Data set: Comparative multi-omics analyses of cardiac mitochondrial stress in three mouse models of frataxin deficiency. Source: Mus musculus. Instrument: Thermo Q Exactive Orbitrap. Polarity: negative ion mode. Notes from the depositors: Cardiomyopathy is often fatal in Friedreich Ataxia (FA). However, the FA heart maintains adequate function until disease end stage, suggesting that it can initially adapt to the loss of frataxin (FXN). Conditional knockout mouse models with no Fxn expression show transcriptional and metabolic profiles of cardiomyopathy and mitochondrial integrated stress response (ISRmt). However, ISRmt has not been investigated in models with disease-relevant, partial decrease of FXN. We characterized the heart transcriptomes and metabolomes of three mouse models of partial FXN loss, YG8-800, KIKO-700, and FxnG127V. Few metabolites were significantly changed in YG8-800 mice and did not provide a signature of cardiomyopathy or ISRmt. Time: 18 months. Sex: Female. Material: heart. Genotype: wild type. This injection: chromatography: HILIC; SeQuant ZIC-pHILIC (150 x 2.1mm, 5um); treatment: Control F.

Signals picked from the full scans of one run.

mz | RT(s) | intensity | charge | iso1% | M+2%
192.051 | 587 | 1.3e5 | - | - | -
274.177 | 587 | 8.8e4 | - | - | -
285.076 | 587 | 6.6e4 | - | - | -
436.164 | 587 | 4.7e4 | - | - | -
284.117 | 589 | 5.3e4 | - | - | -
310.115 | 589 | 4.6e4 | - | - | -
190.026 | 589 | 2.6e4 | - | - | -
162.982 | 589 | 1.8e4 | - | - | -
187.097 | 590 | 1.8e5 | - | - | -
292.072 | 590 | 1.0e5 | - | - | -
211.083 | 590 | 4.5e4 | - | - | -
196.061 | 590 | 3.6e4 | - | - | -
203.104 | 590 | 3.3e4 | - | - | -
308.116 | 590 | 2.5e4 | - | - | -
89.029 | 590 | 2.4e4 | - | - | -
137.010 | 590 | 2.2e4 | - | - | -
239.115 | 591 | 1.5e5 | - | - | -
188.056 | 591 | 2.7e4 | - | - | -
153.067 | 591 | 2.5e4 | - | - | -
110.044 | 591 | 1.9e4 | - | - | -
211.039 | 592 | 1.2e5 | - | - | -
272.074 | 592 | 3.6e4 | - | - | -
114.030 | 592 | 3.5e4 | - | - | -
182.009 | 592 | 3.5e4 | - | - | -
245.043 | 592 | 3.4e4 | - | - | -
162.041 | 592 | 2.8e4 | - | - | -
164.028 | 592 | 2.7e4 | - | - | -
125.044 | 592 | 2.5e4 | - | - | -
692.286 | 592 | 2.3e4 | - | - | -
171.030 | 592 | 2.1e4 | - | - | -
131.054 | 593 | 6.6e4 | - | - | -
238.050 | 593 | 5.0e4 | - | - | -
198.049 | 593 | 4.8e4 | - | - | -
414.170 | 593 | 3.2e4 | - | - | -
911.441 | 593 | 2.9e4 | - | - | -
200.056 | 593 | 2.6e4 | - | - | -
218.103 | 593 | 2.1e4 | - | - | -
130.101 | 595 | 1.7e5 | - | - | -
226.039 | 595 | 1.1e5 | - | - | -
190.072 | 595 | 1.1e5 | - | - | -
189.088 | 595 | 1.1e5 | - | - | -
649.303 | 595 | 9.6e4 | - | - | -
265.104 | 595 | 7.1e4 | - | - | -
690.315 | 595 | 6.7e4 | 1 | 44 | -
154.087 | 595 | 6.0e4 | - | - | -
148.033 | 595 | 6.0e4 | - | - | -
518.233 | 595 | 5.6e4 | - | - | -
113.061 | 595 | 4.5e4 | - | - | -
141.980 | 595 | 3.3e4 | - | - | -
234.098 | 595 | 2.8e4 | - | - | -
204.030 | 595 | 2.5e4 | - | - | -
97.029 | 595 | 2.4e4 | - | - | -
168.036 | 596 | 1.6e5 | - | - | -
228.064 | 596 | 1.1e5 | - | - | -
430.147 | 596 | 7.5e4 | - | - | -
262.128 | 596 | 7.2e4 | - | - | -
359.099 | 596 | 7.2e4 | - | - | -
158.939 | 596 | 5.8e4 | - | - | -
559.246 | 596 | 5.5e4 | - | - | -
235.093 | 596 | 4.4e4 | - | - | -
311.109 | 596 | 4.3e4 | - | - | -
780.372 | 596 | 3.9e4 | - | - | -
196.025 | 596 | 3.9e4 | - | - | -
304.078 | 596 | 3.3e4 | - | - | -
175.061 | 596 | 2.8e4 | - | - | -
187.015 | 596 | 2.6e4 | - | - | -
185.045 | 596 | 2.6e4 | - | - | -
206.030 | 597 | 1.6e5 | - | - | -
89.037 | 597 | 1.5e5 | - | - | -
112.047 | 597 | 9.5e4 | - | - | -
97.028 | 597 | 6.5e4 | - | - | -
212.023 | 597 | 5.3e4 | - | - | -
113.026 | 597 | 2.9e4 | - | - | -
297.108 | 598 | 1.8e5 | - | - | -
916.477 | 598 | 1.3e5 | 1 | 41 | -
300.039 | 598 | 6.3e4 | - | - | -
189.040 | 598 | 5.7e4 | - | - | -
586.095 | 598 | 5.7e4 | - | - | -
129.859 | 598 | 5.0e4 | - | - | -
254.034 | 598 | 4.8e4 | - | - | -
130.266 | 598 | 4.6e4 | - | - | -
123.028 | 598 | 3.4e4 | - | - | -
234.062 | 598 | 2.7e4 | - | - | -
288.051 | 599 | 1.3e5 | - | - | -
88.062 | 599 | 1.3e5 | - | - | -
299.105 | 599 | 6.6e4 | - | - | -
161.056 | 599 | 5.0e4 | - | - | -
256.236 | 599 | 4.3e4 | - | - | -
88.046 | 599 | 4.2e4 | - | - | -
112.044 | 599 | 3.6e4 | - | - | -
181.025 | 599 | 3.0e4 | - | - | -
130.102 | 601 | 1.3e5 | - | - | -
283.068 | 601 | 5.4e4 | - | - | -
378.104 | 601 | 5.1e4 | - | - | -
220.094 | 601 | 5.0e4 | - | - | -
154.026 | 601 | 4.7e4 | - | - | -
490.220 | 601 | 3.7e4 | - | - | -
128.010 | 601 | 3.3e4 | - | - | -
341.150 | 601 | 2.7e4 | - | - | -
136.015 | 601 | 2.3e4 | - | - | -
359.150 | 602 | 1.6e5 | - | - | -
130.055 | 602 | 1.5e5 | - | - | -
137.986 | 602 | 1.4e5 | - | - | -
315.086 | 602 | 7.5e4 | - | - | -
174.040 | 602 | 6.4e4 | - | - | -
200.023 | 602 | 5.6e4 | - | - | -
166.062 | 602 | 5.4e4 | - | - | -
89.002 | 602 | 4.8e4 | - | - | -
139.999 | 602 | 3.8e4 | - | - | -
309.094 | 602 | 3.6e4 | - | - | -
284.267 | 602 | 3.1e4 | - | - | -
153.055 | 602 | 3.1e4 | - | - | -
111.045 | 602 | 3.0e4 | - | - | -
213.067 | 602 | 2.9e4 | - | - | -
187.061 | 602 | 2.3e4 | - | - | -
112.047 | 603 | 1.7e5 | - | - | -
132.030 | 603 | 1.2e5 | - | - | -
118.046 | 603 | 8.6e4 | - | - | -
89.021 | 603 | 7.7e4 | - | - | -
141.019 | 603 | 5.7e4 | - | - | -
130.042 | 603 | 5.2e4 | - | - | -
122.072 | 603 | 4.7e4 | - | - | -
380.189 | 603 | 4.5e4 | - | - | -
112.058 | 603 | 4.0e4 | - | - | -
111.039 | 603 | 3.6e4 | - | - | -
114.030 | 603 | 3.4e4 | - | - | -
134.036 | 603 | 2.9e4 | - | - | -
121.040 | 603 | 2.7e4 | - | - | -
249.120 | 604 | 7.9e4 | - | - | -
166.018 | 604 | 6.6e4 | - | - | -
86.025 | 604 | 6.5e4 | - | - | -
144.992 | 604 | 3.4e4 | - | - | -
139.023 | 604 | 3.0e4 | - | - | -
72.009 | 605 | 1.5e5 | - | - | -
310.078 | 605 | 1.2e5 | - | - | -
209.066 | 605 | 1.2e5 | - | - | -
154.068 | 605 | 9.0e4 | - | - | -
292.067 | 605 | 7.7e4 | - | - | -
154.055 | 605 | 7.1e4 | - | - | -
328.078 | 605 | 4.8e4 | - | - | -
112.987 | 605 | 4.7e4 | - | - | -
366.108 | 605 | 4.5e4 | - | - | -
202.083 | 605 | 4.2e4 | - | - | -
306.100 | 605 | 3.8e4 | - | - | -
291.167 | 605 | 3.7e4 | - | - | -
180.041 | 605 | 3.4e4 | - | - | -
285.131 | 605 | 3.3e4 | - | - | -
162.041 | 605 | 2.6e4 | - | - | -
188.035 | 605 | 2.5e4 | - | - | -
367.105 | 607 | 1.5e5 | - | - | -
98.007 | 607 | 1.0e5 | - | - | -
119.048 | 607 | 6.0e4 | - | - | -
545.252 | 607 | 4.3e4 | - | - | -
522.252 | 607 | 3.6e4 | - | - | -
89.007 | 607 | 3.6e4 | - | - | -
197.056 | 607 | 3.5e4 | - | - | -
158.057 | 607 | 3.2e4 | - | - | -
115.023 | 607 | 2.8e4 | - | - | -
155.059 | 608 | 1.6e5 | - | - | -
309.131 | 608 | 1.6e5 | - | - | -
169.007 | 608 | 1.0e5 | - | - | -
89.027 | 608 | 8.5e4 | - | - | -
112.083 | 608 | 7.6e4 | - | - | -
271.102 | 608 | 5.7e4 | - | - | -
108.020 | 608 | 5.6e4 | - | - | -
229.084 | 608 | 4.7e4 | - | - | -
118.017 | 608 | 4.6e4 | - | - | -
676.321 | 608 | 3.9e4 | - | - | -
132.038 | 608 | 3.5e4 | - | - | -
346.089 | 608 | 2.9e4 | - | - | -
308.116 | 608 | 2.8e4 | - | - | -
112.048 | 609 | 1.7e5 | - | - | -
239.077 | 609 | 1.3e5 | - | - | -
253.987 | 609 | 7.5e4 | - | - | -
141.056 | 609 | 5.2e4 | - | - | -
264.058 | 609 | 4.5e4 | - | - | -
96.020 | 609 | 4.4e4 | - | - | -
161.009 | 609 | 4.0e4 | - | - | -
136.051 | 609 | 3.5e4 | - | - | -
192.066 | 609 | 3.0e4 | - | - | -
381.132 | 609 | 2.9e4 | - | - | -
112.059 | 609 | 2.9e4 | - | - | -
416.201 | 609 | 2.7e4 | - | - | -
111.028 | 609 | 2.5e4 | - | - | -
118.030 | 609 | 2.5e4 | - | - | -
163.051 | 609 | 2.3e4 | - | - | -
260.114 | 610 | 1.8e5 | - | - | -
167.013 | 610 | 1.2e5 | - | - | -
217.057 | 610 | 5.7e4 | - | - | -
225.061 | 610 | 5.6e4 | - | - | -
129.030 | 610 | 4.9e4 | - | - | -
118.041 | 610 | 4.4e4 | - | - | -
110.072 | 610 | 3.9e4 | - | - | -
215.039 | 610 | 3.8e4 | - | - | -
140.072 | 610 | 3.5e4 | - | - | -
193.035 | 610 | 3.4e4 | - | - | -
436.164 | 610 | 3.1e4 | - | - | -
123.045 | 610 | 3.0e4 | - | - | -
190.018 | 610 | 3.0e4 | - | - | -
97.004 | 610 | 2.5e4 | - | - | -
222.077 | 610 | 2.3e4 | - | - | -
307.113 | 611 | 1.5e5 | - | - | -
161.045 | 611 | 1.4e5 | - | - | -
154.014 | 611 | 8.8e4 | - | - | -
112.020 | 611 | 8.4e4 | - | - | -
140.986 | 611 | 8.3e4 | - | - | -
112.057 | 611 | 7.7e4 | - | - | -
154.018 | 611 | 6.9e4 | - | - | -
206.067 | 611 | 6.1e4 | - | - | -
246.029 | 611 | 5.4e4 | - | - | -
268.103 | 611 | 4.3e4 | - | - | -
115.921 | 611 | 4.1e4 | - | - | -
100.961 | 611 | 3.6e4 | - | - | -
210.983 | 611 | 3.4e4 | - | - | -
133.041 | 611 | 3.1e4 | - | - | -
82.972 | 611 | 3.0e4 | - | - | -
245.114 | 611 | 2.7e4 | - | - | -
191.987 | 611 | 2.3e4 | - | - | -
122.976 | 613 | 1.3e5 | - | - | -
160.061 | 613 | 8.6e4 | - | - | -
170.043 | 613 | 8.5e4 | - | - | -
138.031 | 613 | 6.4e4 | - | - | -
140.046 | 613 | 5.4e4 | - | - | -
98.967 | 613 | 4.9e4 | - | - | -
127.034 | 613 | 4.6e4 | - | - | -
331.113 | 613 | 4.0e4 | - | - | -
164.994 | 613 | 4.0e4 | - | - | -
102.976 | 613 | 3.4e4 | - | - | -
94.980 | 613 | 3.1e4 | - | - | -
148.015 | 613 | 2.8e4 | - | - | -
160.025 | 613 | 2.6e4 | - | - | -
165.055 | 613 | 2.5e4 | - | - | -
160.040 | 613 | 2.5e4 | - | - | -
149.987 | 613 | 2.3e4 | - | - | -
163.018 | 613 | 2.0e4 | - | - | -
242.052 | 614 | 1.8e5 | - | - | -
288.076 | 614 | 7.8e4 | - | - | -
261.064 | 614 | 6.8e4 | - | - | -
212.020 | 614 | 5.7e4 | - | - | -
398.094 | 614 | 4.8e4 | - | - | -
239.040 | 614 | 4.7e4 | - | - | -
113.060 | 614 | 4.2e4 | - | - | -
115.051 | 614 | 3.4e4 | - | - | -
239.140 | 614 | 3.1e4 | - | - | -
121.040 | 614 | 3.0e4 | - | - | -
199.134 | 614 | 2.9e4 | - | - | -
270.065 | 614 | 2.7e4 | - | - | -
254.015 | 615 | 1.7e5 | - | - | -
228.993 | 615 | 1.1e5 | - | - | -
149.045 | 615 | 6.9e4 | - | - | -
294.083 | 615 | 5.2e4 | - | - | -
151.018 | 615 | 5.0e4 | - | - | -
146.966 | 615 | 4.8e4 | - | - | -
158.126 | 615 | 3.6e4 | - | - | -
170.997 | 615 | 3.6e4 | - | - | -
112.022 | 615 | 3.3e4 | - | - | -
149.988 | 615 | 2.4e4 | - | - | -
192.990 | 615 | 1.7e4 | - | - | -
191.056 | 616 | 1.5e5 | - | - | -
208.985 | 616 | 1.2e5 | - | - | -
181.966 | 616 | 5.8e4 | - | - | -
236.004 | 616 | 5.1e4 | - | - | -
277.058 | 616 | 5.0e4 | - | - | -
174.992 | 616 | 4.3e4 | - | - | -
89.002 | 616 | 4.3e4 | - | - | -
194.905 | 616 | 3.5e4 | - | - | -
162.077 | 616 | 2.9e4 | - | - | -
346.055 | 616 | 2.7e4 | - | - | -
201.077 | 616 | 2.5e4 | - | - | -
96.987 | 616 | 2.4e4 | - | - | -
109.008 | 616 | 2.0e4 | - | - | -
279.076 | 617 | 1.3e5 | - | - | -
136.891 | 617 | 1.1e5 | - | - | -
370.057 | 617 | 1.1e5 | - | - | -
103.004 | 617 | 1.0e5 | - | - | -
304.070 | 617 | 7.1e4 | - | - | -
413.071 | 617 | 7.1e4 | - | - | -
150.056 | 617 | 6.3e4 | - | - | -
161.057 | 617 | 6.1e4 | - | - | -
327.057 | 617 | 5.8e4 | - | - | -
182.032 | 617 | 4.6e4 | - | - | -
164.028 | 617 | 4.3e4 | - | - | -
187.010 | 617 | 3.9e4 | - | - | -
125.900 | 617 | 3.4e4 | - | - | -
353.096 | 617 | 3.3e4 | - | - | -
182.009 | 617 | 2.9e4 | - | - | -
203.023 | 617 | 2.6e4 | - | - | -
269.248 | 617 | 2.5e4 | - | - | -
270.003 | 617 | 2.4e4 | - | - | -
323.079 | 619 | 1.0e5 | - | - | -
335.050 | 619 | 9.5e4 | - | - | -
411.983 | 619 | 6.0e4 | - | - | -
270.101 | 619 | 5.9e4 | - | - | -
112.015 | 619 | 5.8e4 | - | - | -
273.000 | 619 | 5.5e4 | - | - | -
185.118 | 619 | 5.0e4 | - | - | -
230.016 | 619 | 4.7e4 | - | - | -
135.895 | 619 | 4.5e4 | - | - | -
359.048 | 619 | 3.6e4 | - | - | -
630.120 | 619 | 3.5e4 | - | - | -
213.186 | 619 | 3.4e4 | - | - | -
128.071 | 619 | 2.6e4 | - | - | -
207.938 | 619 | 2.5e4 | - | - | -
211.001 | 619 | 2.3e4 | - | - | -
195.066 | 619 | 2.0e4 | - | - | -
278.056 | 620 | 8.7e4 | - | - | -
199.170 | 620 | 6.9e4 | - | - | -
646.047 | 620 | 6.7e4 | - | - | -
180.030 | 620 | 4.4e4 | - | - | -
344.968 | 620 | 4.4e4 | - | - | -
169.050 | 620 | 4.1e4 | - | - | -
163.999 | 620 | 4.0e4 | - | - | -
108.996 | 620 | 2.7e4 | - | - | -
91.003 | 621 | 9.7e4 | - | - | -
260.044 | 621 | 7.2e4 | - | - | -
316.034 | 621 | 6.5e4 | - | - | -
266.946 | 621 | 5.5e4 | - | - | -
234.955 | 621 | 4.4e4 | - | - | -
127.040 | 622 | 8.9e4 | - | - | -
149.061 | 622 | 6.8e4 | - | - | -
150.042 | 622 | 4.8e4 | - | - | -
113.048 | 623 | 1.7e5 | - | - | -
124.197 | 623 | 1.7e5 | - | - | -
394.102 | 623 | 8.0e4 | - | - | -
159.102 | 623 | 5.6e4 | - | - | -
191.995 | 623 | 4.2e4 | - | - | -
281.996 | 625 | 1.1e5 | - | - | -
132.049 | 625 | 6.1e4 | - | - | -
128.007 | 627 | 1.7e5 | - | - | -
346.990 | 627 | 9.3e4 | - | - | -
249.127 | 627 | 9.2e4 | - | - | -
112.083 | 627 | 3.6e4 | - | - | -
125.998 | 628 | 1.8e5 | - | - | -
249.004 | 628 | 1.4e5 | - | - | -
125.966 | 628 | 8.5e4 | - | - | -
81.953 | 628 | 8.4e4 | - | - | -
97.124 | 628 | 4.4e4 | - | - | -
252.015 | 628 | 3.9e4 | - | - | -
877.091 | 629 | 1.6e5 | 1 | 57 | -
503.043 | 629 | 1.4e5 | - | - | -
521.033 | 629 | 1.2e5 | - | - | -
628.058 | 629 | 8.3e4 | - | - | -
223.932 | 630 | 7.3e4 | - | - | -
83.234 | 630 | 6.7e4 | - | - | -
83.233 | 630 | 4.2e4 | - | - | -
124.027 | 632 | 1.6e5 | - | - | -
123.672 | 632 | 1.3e5 | - | - | -
253.013 | 632 | 1.2e5 | - | - | -
999.607 | 632 | 1.2e5 | - | - | -
124.343 | 632 | 1.0e5 | - | - | -
753.073 | 632 | 9.7e4 | - | - | -
145.108 | 633 | 1.7e5 | - | - | -
128.002 | 633 | 1.0e5 | - | - | -
253.022 | 633 | 7.8e4 | - | - | -
507.088 | 634 | 1.3e5 | - | - | -
138.056 | 634 | 7.0e4 | - | - | -
415.103 | 635 | 1.0e5 | - | - | -
93.972 | 635 | 7.5e4 | - | - | -
291.131 | 636 | 1.8e5 | - | - | -
115.921 | 636 | 9.9e4 | - | - | -
101.072 | 636 | 9.1e4 | - | - | -
200.997 | 636 | 8.8e4 | - | - | -
292.058 | 637 | 1.5e5 | - | - | -
145.109 | 637 | 1.3e5 | - | - | -
182.986 | 637 | 8.9e4 | - | - | -
166.014 | 637 | 6.5e4 | - | - | -
124.197 | 639 | 9.8e4 | - | - | -
404.056 | 639 | 7.4e4 | - | - | -
118.041 | 639 | 5.5e4 | - | - | -
244.986 | 639 | 5.1e4 | - | - | -
172.098 | 639 | 4.5e4 | - | - | -
227.065 | 640 | 8.6e4 | - | - | -
128.040 | 640 | 7.8e4 | - | - | -
97.041 | 640 | 4.4e4 | - | - | -
127.997 | 640 | 3.5e4 | - | - | -
192.030 | 640 | 3.4e4 | - | - | -
154.025 | 640 | 3.2e4 | - | - | -
98.036 | 641 | 7.2e4 | - | - | -
151.026 | 641 | 5.6e4 | - | - | -
126.056 | 641 | 3.7e4 | - | - | -
128.072 | 641 | 3.6e4 | - | - | -
117.075 | 641 | 3.6e4 | - | - | -
128.030 | 642 | 9.4e4 | - | - | -
112.047 | 642 | 7.3e4 | - | - | -
138.031 | 642 | 7.3e4 | - | - | -
151.061 | 642 | 4.9e4 | - | - | -
316.034 | 642 | 4.6e4 | - | - | -
256.236 | 642 | 3.6e4 | - | - | -
200.056 | 642 | 3.3e4 | - | - | -
177.032 | 642 | 3.1e4 | - | - | -
114.030 | 642 | 3.1e4 | - | - | -
270.101 | 642 | 2.7e4 | - | - | -
184.061 | 643 | 7.9e4 | - | - | -
134.897 | 643 | 7.8e4 | - | - | -
312.999 | 643 | 5.8e4 | - | - | -
432.129 | 643 | 4.7e4 | - | - | -
181.091 | 643 | 4.7e4 | - | - | -
128.046 | 643 | 3.9e4 | - | - | -
912.129 | 645 | 1.8e5 | 1 | 33 | -
137.986 | 645 | 1.6e5 | - | - | -
